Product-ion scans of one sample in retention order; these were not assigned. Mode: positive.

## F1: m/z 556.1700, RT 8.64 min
539.4171(100)
371.1978(28)
538.4181(25)
537.4595(13)
471.1259(13)
521.3030(12)
493.1197(9)
370.4207(8)
496.1931(8)
495.3721(7)

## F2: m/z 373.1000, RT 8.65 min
357.0673(100)
287.0064(70)
283.2628(29)
268.9962(20)
285.0096(17)
286.0094(12)
283.0487(5)
284.2663(5)
266.9980(5)

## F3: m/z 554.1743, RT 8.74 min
133.0857(100)
255.2320(92)
435.2855(64)
230.0774(59)
243.0506(59)
446.8795(51)
268.0691(51)
252.9896(50)
122.0266(47)
126.9342(47)

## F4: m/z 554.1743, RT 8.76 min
537.3564(100)
536.2202(29)
469.3034(13)
494.2570(11)
535.2806(8)
496.3854(7)
493.1064(6)
545.8560(6)
519.3403(6)
313.2079(6)

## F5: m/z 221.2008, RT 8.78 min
203.0705(100)
161.1178(20)
193.1046(19)
175.1094(15)
125.0051(13)
151.0904(11)
179.0408(8)
204.0147(7)
109.0317(6)
163.0878(6)

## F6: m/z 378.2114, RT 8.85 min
99.0437(100)
97.0643(97)
141.0913(60)
115.0755(47)
178.0706(44)
157.1424(38)
355.0267(38)
199.8408(34)
220.1136(33)
327.0127(32)

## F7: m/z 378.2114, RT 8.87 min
360.1978(100)
361.1164(75)
115.0285(37)
343.2169(30)
97.0216(30)
123.0393(24)
99.0873(24)
111.0444(23)
318.0315(23)
101.0501(22)

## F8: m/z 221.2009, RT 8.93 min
203.0989(100)
175.1798(22)
161.0405(19)
179.0865(18)
163.0207(14)
193.0819(13)
137.1184(11)
133.0336(9)
164.9188(7)
177.1601(6)

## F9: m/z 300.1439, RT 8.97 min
283.1455(100)
282.1199(30)
254.1864(11)
229.1773(6)
200.1005(5)
256.2592(4)
241.0980(4)

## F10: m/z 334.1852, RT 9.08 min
317.2065(100)
101.1137(49)
97.0424(48)
169.1316(47)
316.2516(42)
299.3131(40)
149.0843(34)
115.1004(34)
113.0066(33)
171.2070(31)

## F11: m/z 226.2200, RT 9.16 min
167.0441(100)
166.0131(87)
208.1905(54)
86.1087(40)
100.0813(33)
141.1000(29)
209.0856(20)
168.1093(19)
150.0530(16)
136.0573(13)

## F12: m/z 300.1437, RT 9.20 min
283.2152(100)
282.1540(33)
240.2714(15)
212.1480(8)
255.2332(7)
221.9656(6)
264.2001(5)
154.1601(5)

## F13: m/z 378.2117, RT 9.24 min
99.0439(100)
115.0746(49)
141.0920(47)
151.8093(43)
123.0804(43)
323.9689(41)
190.8248(38)
253.7241(36)
121.0253(35)
177.9512(34)

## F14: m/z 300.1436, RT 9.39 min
283.2189(100)
282.1172(26)
265.1520(12)
254.2703(12)
241.0234(9)
240.2817(7)
272.2567(5)
225.0616(5)
255.1752(5)
194.0768(4)

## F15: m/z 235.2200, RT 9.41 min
217.1029(100)
118.0451(36)
189.1701(23)
175.0869(18)
177.1300(11)
161.1868(10)
193.0786(10)
179.1405(9)
113.0653(8)
164.1248(7)

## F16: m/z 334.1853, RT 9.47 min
317.1005(100)
100.9962(51)
171.0557(47)
96.9833(47)
316.1273(45)
114.9649(42)
168.9867(36)
113.0491(32)
98.9836(30)
299.1169(27)

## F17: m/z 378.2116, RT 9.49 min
361.1999(100)
360.3344(98)
123.0603(41)
114.9937(29)
318.2813(29)
293.0225(28)
101.0530(27)
320.2982(26)
113.1299(26)
157.1240(25)

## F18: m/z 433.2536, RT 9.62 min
415.3499(100)
416.4186(59)
289.1343(27)
127.1158(21)
320.9532(20)
373.2809(20)
398.4095(18)
141.1762(15)
397.2778(14)
389.3118(13)

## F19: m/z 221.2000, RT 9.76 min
203.0326(100)
179.1658(26)
163.0533(20)
161.0545(20)
204.1780(18)
175.1549(11)
123.1652(7)
193.1280(7)
133.1659(7)
120.9914(6)

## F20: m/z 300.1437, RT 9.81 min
283.1232(100)
282.1502(27)
240.2196(16)
255.2625(8)
237.2043(5)
268.0717(5)

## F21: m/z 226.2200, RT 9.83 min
167.0757(100)
166.0306(55)
86.0756(38)
208.1011(33)
141.1646(27)
100.1359(22)
122.1454(19)
209.1273(19)
150.0754(17)
184.2318(12)

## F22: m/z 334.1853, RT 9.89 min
317.1873(100)
101.0277(47)
96.9773(42)
113.0397(39)
316.2543(37)
171.0740(33)
169.0551(32)
299.0213(31)
149.0392(30)
167.0157(29)

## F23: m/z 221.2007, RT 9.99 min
203.2207(100)
175.1582(30)
163.1294(26)
160.9975(21)
179.1591(18)
125.0313(14)
204.2422(13)
132.9771(10)
119.0650(9)
193.1934(9)

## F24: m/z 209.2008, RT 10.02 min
191.0151(100)
149.0429(37)
167.0955(31)
163.1680(18)
151.1448(13)
182.2002(9)
181.1488(8)
139.0674(7)
147.1128(6)
153.1814(5)

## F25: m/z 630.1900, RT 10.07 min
612.5619(100)
613.4078(37)
371.1899(29)
595.4310(28)
545.1055(22)
447.2172(18)
611.6067(13)
586.1006(13)
373.2365(12)
572.4453(11)

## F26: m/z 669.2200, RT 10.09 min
651.5427(100)
611.3141(36)
650.6519(36)
609.3027(33)
583.8686(31)
625.2077(29)
652.5145(22)
593.4659(21)
481.2736(21)
497.2852(19)

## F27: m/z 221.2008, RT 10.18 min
203.1871(100)
163.1448(20)
175.1468(19)
161.0964(18)
193.1221(14)
179.1836(9)
177.0911(7)
109.0200(6)
149.1410(5)
165.0932(5)

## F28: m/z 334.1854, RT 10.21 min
317.1668(100)
113.0043(56)
316.2401(56)
100.9459(53)
97.0528(52)
171.0221(50)
148.9844(37)
169.0607(33)
99.1059(33)
111.0348(26)

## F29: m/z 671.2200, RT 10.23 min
653.4103(100)
611.3298(95)
654.4376(37)
613.1465(33)
597.2349(28)
627.5502(27)
541.3730(25)
586.2241(24)
568.9670(23)
609.4354(22)

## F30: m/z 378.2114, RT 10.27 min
99.0441(100)
97.0644(94)
115.0748(55)
230.2849(39)
131.0707(38)
94.1022(37)
105.0530(32)

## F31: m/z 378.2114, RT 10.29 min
361.1641(100)
360.2101(97)
97.0729(40)
122.9906(39)
318.1153(34)
115.0780(32)
157.1851(27)
248.1930(25)
99.0529(21)
343.2753(21)

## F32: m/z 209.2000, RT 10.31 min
191.0677(100)
167.0703(29)
149.0230(25)
163.1451(17)
182.2153(14)
151.0310(12)
181.1345(11)
153.0612(9)
135.0844(8)
109.1092(6)

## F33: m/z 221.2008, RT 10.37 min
203.0798(100)
175.1587(23)
161.0894(17)
179.1186(13)
193.1727(13)
164.0875(10)
111.1010(9)
204.0921(7)
163.1586(7)
109.0904(7)

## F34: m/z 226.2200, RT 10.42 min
167.1349(100)
208.1638(86)
166.1247(40)
86.1003(38)
150.0833(35)
100.1376(29)
168.0252(17)
209.2363(16)
184.1612(12)
122.1466(10)

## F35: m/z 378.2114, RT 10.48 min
99.0440(100)
97.0644(96)
115.0754(55)
123.0799(52)
141.0909(48)
306.9054(48)
210.8449(41)
227.7795(39)
228.8711(38)

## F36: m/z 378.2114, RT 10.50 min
360.3303(100)
361.2159(72)
318.1140(31)
115.1007(31)
111.0374(29)
99.0324(24)
170.8794(23)
101.0367(21)
157.0423(20)
343.1859(20)

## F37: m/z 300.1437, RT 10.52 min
283.1731(100)
282.3380(51)
254.2578(16)
240.0934(6)
241.2057(5)
265.1859(5)
268.2202(5)
255.2110(4)
165.0750(4)

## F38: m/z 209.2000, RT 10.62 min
191.0500(100)
149.0394(27)
163.0999(20)
167.0733(20)
151.0870(10)
181.1608(10)
121.1528(9)
153.0443(9)
191.8213(8)
111.1239(8)

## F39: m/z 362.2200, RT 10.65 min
345.1947(100)
344.2978(30)
327.2909(23)
99.0384(18)
157.0289(11)
302.1918(11)
115.1193(10)
96.9728(9)
101.0982(8)
112.9909(7)

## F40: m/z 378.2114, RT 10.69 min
115.0753(100)
360.1851(88)
99.0437(83)
97.0644(81)
360.2325(79)
123.0805(73)
113.0594(64)
349.9024(51)
161.9540(49)
332.3884(46)

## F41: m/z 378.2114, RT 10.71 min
360.3213(100)
361.2734(57)
113.0552(42)
115.0505(40)
99.0466(38)
318.3342(36)
157.1159(35)
111.0982(32)
123.0365(29)
97.0881(24)

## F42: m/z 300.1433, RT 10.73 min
283.1741(100)
282.2677(45)
240.0587(11)
237.0692(8)
241.0960(7)
259.0974(5)
211.1829(5)
169.0166(4)

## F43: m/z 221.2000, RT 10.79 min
203.1078(100)
175.1245(15)
193.0989(14)
161.0704(13)
163.0340(9)
109.0124(7)
164.1317(6)
135.0687(6)
177.1026(6)
165.1343(5)

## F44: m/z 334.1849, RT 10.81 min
317.1409(100)
171.1120(41)
101.1408(39)
169.0949(37)
316.3685(37)
97.0524(36)
167.0707(33)
148.9231(33)
115.0423(33)
299.0723(32)

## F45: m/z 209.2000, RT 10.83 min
191.1241(100)
148.9612(29)
166.8770(18)
151.1419(13)
181.2091(11)
135.1510(10)
133.1135(9)
163.1274(8)
121.1123(6)
123.1247(5)

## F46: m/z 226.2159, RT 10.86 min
167.1454(100)
166.1384(54)
208.1304(47)
86.1057(31)
209.1545(23)
150.1914(13)
141.1718(12)
122.1203(5)
168.1791(5)

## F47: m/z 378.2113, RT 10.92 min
360.1754(100)
361.3136(60)
343.4053(47)
99.0947(36)
248.1466(33)
318.2144(33)
112.9722(31)
141.1871(24)
196.1831(23)
111.0323(23)

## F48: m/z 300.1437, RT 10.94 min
283.2182(100)
282.2188(38)
240.2200(13)
254.2721(7)
239.0692(7)
123.1194(6)
236.8870(5)
225.0742(5)
255.0900(4)
265.2382(4)

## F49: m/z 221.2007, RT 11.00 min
203.0479(100)
175.1866(30)
163.0269(24)
179.0561(19)
161.1301(16)
193.1720(14)
204.2065(10)
109.1088(10)
165.1565(9)
147.0556(9)

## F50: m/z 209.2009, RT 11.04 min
191.0418(100)
149.0631(54)
167.0842(41)
182.2247(17)
113.0102(11)
152.0187(11)
153.0851(9)
181.1490(8)
163.0539(8)
151.0600(7)

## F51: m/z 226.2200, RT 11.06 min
167.1841(100)
166.1465(74)
208.1445(51)
100.0607(35)
209.2278(25)
150.1623(21)
141.1216(18)
168.0358(15)
136.0356(9)
155.1651(9)

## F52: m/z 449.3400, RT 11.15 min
431.3128(100)
389.2950(32)
432.3232(23)
391.1831(16)
413.4736(13)
403.4402(12)
319.2386(11)
405.2230(10)
361.3317(10)
309.3443(9)

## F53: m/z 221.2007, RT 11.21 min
203.0543(100)
163.1264(37)
175.1652(31)
179.1060(18)
204.1713(15)
193.2114(15)
136.0688(15)
135.1159(15)
125.0659(12)
150.9773(10)

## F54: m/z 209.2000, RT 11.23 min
191.1252(100)
149.0189(57)
167.0023(31)
151.1019(19)
135.0987(11)
163.0795(10)
181.2148(9)
152.1751(8)
173.1989(7)
192.1348(7)

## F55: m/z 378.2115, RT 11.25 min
360.2570(100)
361.2365(66)
115.0167(38)
99.0522(33)
248.1348(31)
113.0094(29)
343.2253(27)
101.0523(27)
318.1591(26)
157.0187(25)

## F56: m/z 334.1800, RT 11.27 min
317.1147(100)
113.0219(50)
171.0145(50)
101.0387(35)
299.1248(35)
114.9586(34)
316.3041(34)
169.0350(33)
108.9623(33)
97.0044(33)

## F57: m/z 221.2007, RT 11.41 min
203.1490(100)
175.1612(25)
179.0643(21)
163.1548(13)
161.0387(11)
193.1947(11)
123.0254(9)
204.1477(8)
164.0439(7)
162.0157(6)

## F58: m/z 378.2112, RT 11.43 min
360.3880(100)
361.2802(87)
318.2202(41)
115.0447(38)
123.1439(30)
315.1668(29)
99.0753(28)
343.2982(26)
113.1243(26)
290.3425(26)

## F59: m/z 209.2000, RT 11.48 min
191.1164(100)
148.9972(47)
167.0183(33)
163.1017(14)
152.1601(12)
182.2099(12)
135.1581(8)
139.1524(7)
151.0499(6)
181.0706(6)

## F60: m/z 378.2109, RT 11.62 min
99.0438(100)
97.0642(49)
115.0749(43)
156.0959(32)
111.0795(32)
268.9959(32)
156.1375(31)
195.9715(28)
108.9290(27)
152.0077(26)

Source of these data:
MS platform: LTQ Velos ETD
Method: LC-MS/MS lipidomics, positive mode
Run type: blank
Data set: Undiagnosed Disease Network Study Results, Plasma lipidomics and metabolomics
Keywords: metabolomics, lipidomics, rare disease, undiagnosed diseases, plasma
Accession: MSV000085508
